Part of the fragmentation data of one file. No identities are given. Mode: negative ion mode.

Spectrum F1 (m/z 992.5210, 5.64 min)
341.2196(100), 469.3389(38), 594.3878(82)

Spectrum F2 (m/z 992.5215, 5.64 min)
193.1349(6), 323.2091(7), 341.2193(39), 469.3398(17), 594.3873(100), 992.5305(8)

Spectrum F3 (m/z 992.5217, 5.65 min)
341.2198(34), 469.3400(13), 594.3882(100)

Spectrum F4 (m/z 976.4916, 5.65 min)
337.1075(7), 341.2194(36), 381.0983(8), 469.3397(15), 594.3877(100), 976.4924(10)

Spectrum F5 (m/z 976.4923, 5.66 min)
976.4923(100)

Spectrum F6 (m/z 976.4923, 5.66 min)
341.2198(33), 469.3394(12), 594.3878(100)

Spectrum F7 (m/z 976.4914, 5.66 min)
341.2193(100), 469.3399(45), 594.3870(82)

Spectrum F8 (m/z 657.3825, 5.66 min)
61.9881(100), 594.3876(5), 657.3833(35)

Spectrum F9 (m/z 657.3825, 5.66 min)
61.9881(100), 594.3873(5), 657.3828(32)

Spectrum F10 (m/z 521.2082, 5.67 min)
521.2075(100)

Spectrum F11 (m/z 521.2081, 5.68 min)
521.2064(100)

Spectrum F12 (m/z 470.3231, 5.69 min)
359.2801(4), 470.3232(100)
